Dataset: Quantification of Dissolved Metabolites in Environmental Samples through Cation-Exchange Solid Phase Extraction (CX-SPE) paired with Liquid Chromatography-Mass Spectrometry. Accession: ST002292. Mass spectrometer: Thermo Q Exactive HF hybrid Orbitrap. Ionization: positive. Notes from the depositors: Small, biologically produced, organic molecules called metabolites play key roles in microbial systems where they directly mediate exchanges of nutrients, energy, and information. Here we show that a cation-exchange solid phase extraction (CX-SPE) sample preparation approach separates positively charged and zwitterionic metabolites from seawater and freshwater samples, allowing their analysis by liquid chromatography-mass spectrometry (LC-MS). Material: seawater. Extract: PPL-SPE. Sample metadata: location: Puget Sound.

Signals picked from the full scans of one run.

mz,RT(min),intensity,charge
209.092,6.64,2.4e4,-
411.260,6.64,2.4e4,-
264.123,6.64,2.2e4,-
164.067,6.64,2.1e4,-
294.134,6.64,1.9e4,-
140.986,6.64,1.9e4,-
163.087,6.64,1.8e4,-
505.221,6.66,6.2e4,-
249.124,6.66,5.3e4,-
394.189,6.66,4.2e4,-
506.205,6.66,2.9e4,-
406.204,6.66,2.4e4,-
200.128,6.66,2.2e4,-
240.123,6.66,2.1e4,-
250.179,6.66,2.1e4,-
438.179,6.67,3.8e4,-
149.060,6.67,2.2e4,-
466.991,6.67,1.9e4,-
135.067,6.67,1.9e4,-
211.295,6.69,2.3e4,-
422.202,6.69,2.2e4,-
388.196,6.69,2.2e4,-
137.082,6.69,2.1e4,-
217.089,6.69,1.8e4,-
100.051,6.71,2.2e4,-
386.181,6.71,2.0e4,-
216.066,6.71,1.9e4,-
278.139,6.72,2.0e4,-
145.076,6.74,2.4e4,-
238.108,6.74,2.0e4,-
265.118,6.74,1.8e4,-
126.078,6.75,4.3e4,-
256.155,6.75,2.5e4,-
371.229,6.75,1.9e4,-
196.097,6.75,1.9e4,-
151.033,6.75,1.9e4,-
86.097,6.77,1.1e5,-
264.160,6.77,3.5e4,-
85.040,6.77,1.8e4,-
137.046,6.78,1.4e5,-
251.103,6.78,2.8e4,-
252.123,6.80,2.2e4,-
539.227,6.80,2.2e4,-
279.134,6.80,2.0e4,-
236.128,6.80,1.9e4,-
141.102,6.80,1.9e4,-
366.211,6.81,2.6e4,-
237.123,6.81,2.1e4,-
165.139,6.81,1.9e4,-
146.081,6.83,5.2e4,-
153.066,6.83,2.6e4,-
266.139,6.83,2.4e4,-
227.177,6.83,2.3e4,-
168.077,6.83,2.1e4,-
484.058,6.83,2.1e4,-
216.124,6.83,1.9e4,-
283.165,6.83,1.8e4,-
128.071,6.85,7.1e4,-
261.160,6.85,2.7e4,-
372.961,6.85,2.2e4,-
119.086,6.85,2.2e4,-
279.159,6.85,2.0e4,-
420.121,6.86,1.2e5,-
442.274,6.86,4.3e4,-
226.211,6.88,2.8e4,-
411.261,6.88,2.2e4,-
275.104,6.88,2.1e4,-
195.113,6.89,2.6e4,-
453.190,6.89,2.3e4,-
680.480,6.89,2.1e4,-
506.225,6.89,2.0e4,-
234.185,6.89,2.0e4,-
127.050,6.89,1.8e4,-
132.056,6.89,1.8e4,-
146.118,6.89,1.8e4,-
318.155,6.91,2.0e4,-
212.900,6.92,2.7e4,-
211.295,6.92,2.6e4,-
94.046,6.92,2.5e4,-
199.181,6.94,9.8e4,1
126.077,6.94,4.2e4,-
60.082,6.94,4.0e4,-
251.223,6.94,2.7e4,-
354.051,6.94,2.6e4,-
250.180,6.94,2.5e4,-
98.097,6.94,2.5e4,-
124.039,6.94,2.2e4,-
158.096,6.94,1.8e4,-
193.095,6.96,1.0e5,-
422.184,6.96,7.7e4,-
150.077,6.96,5.9e4,-
111.044,6.96,3.9e4,-
229.155,6.96,3.7e4,-
102.055,6.96,2.3e4,-
237.087,6.96,2.1e4,-
108.045,6.96,2.1e4,-
108.081,6.96,2.1e4,-
225.207,6.97,1.8e5,-
136.051,6.97,6.1e4,-
398.181,6.97,4.1e4,-
